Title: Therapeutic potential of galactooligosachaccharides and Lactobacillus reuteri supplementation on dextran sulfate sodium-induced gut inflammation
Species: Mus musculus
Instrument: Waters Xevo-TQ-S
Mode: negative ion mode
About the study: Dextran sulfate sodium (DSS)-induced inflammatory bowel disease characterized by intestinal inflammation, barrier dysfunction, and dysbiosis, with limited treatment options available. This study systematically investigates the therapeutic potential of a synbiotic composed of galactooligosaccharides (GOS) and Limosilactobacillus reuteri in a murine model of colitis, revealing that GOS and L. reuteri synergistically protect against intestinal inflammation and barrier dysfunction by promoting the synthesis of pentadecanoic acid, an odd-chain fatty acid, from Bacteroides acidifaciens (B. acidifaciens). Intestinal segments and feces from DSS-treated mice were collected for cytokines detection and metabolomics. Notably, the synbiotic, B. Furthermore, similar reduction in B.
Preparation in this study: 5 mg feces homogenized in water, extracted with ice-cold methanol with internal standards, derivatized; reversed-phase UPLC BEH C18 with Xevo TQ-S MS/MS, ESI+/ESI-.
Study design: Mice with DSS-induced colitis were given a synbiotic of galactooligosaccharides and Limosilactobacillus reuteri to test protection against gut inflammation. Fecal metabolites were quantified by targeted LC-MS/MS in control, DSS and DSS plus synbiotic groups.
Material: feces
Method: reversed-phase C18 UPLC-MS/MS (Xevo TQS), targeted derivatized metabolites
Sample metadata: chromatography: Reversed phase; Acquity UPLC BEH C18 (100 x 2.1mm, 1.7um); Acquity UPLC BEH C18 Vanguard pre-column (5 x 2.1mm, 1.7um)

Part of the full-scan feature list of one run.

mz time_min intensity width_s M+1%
193.900 3.03 1.3e4 2 -
263.000 3.04 4.2e4 3 -
476.120 3.05 3.2e4 3 -
224.000 3.07 4.3e2 2 -
265.010 3.10 3.7e3 3 -
227.000 3.13 1.1e4 3 -
179.900 3.14 3.2e7 10 -
259.000 3.16 2.7e5 3 -
251.000 3.18 1.3e6 3 -
317.900 3.19 9.8e3 2 -
224.000 3.21 1.5e5 3 -
263.000 3.21 1.0e8 4 -
482.100 3.21 2.9e2 3 -
476.120 3.22 1.1e6 5 -
638.100 3.22 1.3e4 1 -
321.100 3.23 3.4e5 5 -
638.100 3.25 1.0e4 4 -
476.110 3.26 4.9e3 2 -
227.000 3.27 2.7e5 3 -
224.000 3.29 1.2e6 3 -
265.010 3.29 6.3e5 9 -
313.900 3.30 3.3e6 6 -
638.100 3.34 9.5e3 3 -
251.000 3.36 1.2e4 2 -
196.900 3.37 5.7e5 7 -
227.000 3.38 2.0e4 1 -
251.000 3.40 2.6e4 1 -
193.900 3.41 2.2e7 8 -
227.000 3.43 2.0e4 3 -
265.010 3.44 4.0e5 3 -
251.000 3.46 1.3e5 3 -
224.000 3.48 4.0e5 3 -
259.000 3.51 6.2e3 6 -
476.110 3.55 2.1e3 2 -
317.900 3.55 2.4e4 2 -
227.000 3.56 1.1e4 3 -
